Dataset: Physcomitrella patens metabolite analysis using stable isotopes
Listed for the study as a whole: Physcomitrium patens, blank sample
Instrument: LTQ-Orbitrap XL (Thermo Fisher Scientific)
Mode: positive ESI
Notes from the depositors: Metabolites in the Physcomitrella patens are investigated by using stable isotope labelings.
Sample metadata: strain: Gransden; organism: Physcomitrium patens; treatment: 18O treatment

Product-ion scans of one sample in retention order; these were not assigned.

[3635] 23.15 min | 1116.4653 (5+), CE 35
1353.843 100
1357.740 57
1369.553 52
1353.131 46
1365.989 43
1328.671 39
1332.742 35
1082.524 32
1081.693 31
1098.175 27
1279.884 26
1372.188 26
1321.443 25
1325.054 25
1370.339 25
1333.702 24
1365.172 24
1349.289 24

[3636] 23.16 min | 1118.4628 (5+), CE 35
1356.572 100
1357.277 68
1084.573 55
1368.423 55
1372.396 49
1369.463 49
1105.478 47
1334.765 43
1335.843 43
1331.615 43
1332.316 37
1360.262 35
1355.870 31
1361.070 31
1100.494 31
1279.186 29
1352.589 28
1373.040 25

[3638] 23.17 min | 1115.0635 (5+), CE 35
1352.890 100
1081.623 67
1353.565 61
1365.242 56
1354.202 54
1356.988 52
1369.598 44
1352.200 42
1366.275 40
1328.656 38
1332.595 37
1331.829 36
1364.413 34
1082.616 34
1372.091 32
1327.690 30
1368.347 28
1349.587 27

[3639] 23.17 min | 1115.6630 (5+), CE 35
1353.576 100
1365.545 78
1352.912 76
1356.908 76
1331.996 68
1081.326 54
1352.307 52
1368.713 51
1330.933 50
1369.428 40
1327.944 40
1357.783 36
1348.422 35
1279.278 31
1321.573 31
1364.768 30
1095.429 30
1371.682 30

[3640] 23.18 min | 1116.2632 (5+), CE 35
1353.943 100
1353.120 90
1366.044 64
1081.971 61
1369.418 52
1332.239 44
1328.196 38
1364.971 36
1357.815 36
1349.035 32
1356.950 30
1333.218 29
1280.003 28
1371.834 28
1370.187 28
1324.683 25
1331.177 23
1329.126 23

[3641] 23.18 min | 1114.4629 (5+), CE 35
1352.180 100
1356.160 48
1278.723 47
1080.957 45
1368.268 45
1364.778 45
1331.567 44
1348.034 34
1327.520 34
1351.356 24
1363.813 20
1323.940 19
1094.830 18
1096.850 17
1330.498 17
1360.465 17
1316.743 17
1312.630 16

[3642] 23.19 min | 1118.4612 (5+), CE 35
1357.047 100
1356.144 93
1105.450 44
1372.897 43
1331.981 42
1368.734 39
1335.063 33
1100.505 32
1095.264 31
1084.396 31
1369.551 31
1336.007 28
1340.418 27
1351.631 26
1361.098 26
1278.980 26
1360.418 25
1324.433 24

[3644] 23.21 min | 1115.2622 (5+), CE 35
1352.949 100
1354.046 64
1365.469 45
1328.305 45
1352.102 44
1357.478 37
1368.646 35
1366.437 32
1369.872 28
1331.763 27
1097.330 27
1081.330 26
1083.017 25
1332.686 25
1324.250 23
1356.459 22
1330.863 21
1364.402 19

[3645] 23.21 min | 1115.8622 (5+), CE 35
1353.260 100
1365.157 32
1348.812 23
1369.561 20
1328.503 20
1081.549 20
1332.761 19
1331.796 19
1368.873 18
1357.594 17
1082.173 16
1356.772 16
1365.886 15
1361.754 14
1371.639 14
1095.378 12
1352.339 11
1280.005 11

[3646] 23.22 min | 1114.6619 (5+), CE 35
1352.466 100
1278.986 61
1081.024 46
1356.484 45
1331.677 44
1330.469 43
1368.637 42
1351.793 36
1348.003 35
1327.809 26
1364.981 25
1335.625 23
1305.717 23
1091.773 20
1324.099 20
1082.198 19
1096.896 19
1089.536 18

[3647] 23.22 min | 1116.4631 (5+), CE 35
1353.835 100
1366.311 41
1329.062 40
1369.646 35
1357.741 31
1081.967 31
1280.168 27
1332.865 24
1370.413 22
1365.388 20
1082.877 20
1353.088 20
1333.791 20
1331.875 18
1349.663 17
1372.057 17
1098.043 17
1337.223 17

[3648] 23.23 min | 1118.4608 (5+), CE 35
1356.197 100
1357.125 87
1372.541 46
1336.038 41
1084.201 39
1369.478 39
1331.664 36
1105.505 34
1335.105 31
1368.449 30
1100.176 30
1360.886 29
1084.884 27
1352.663 27
1328.197 24
1375.720 24
1237.037 23
1332.560 22
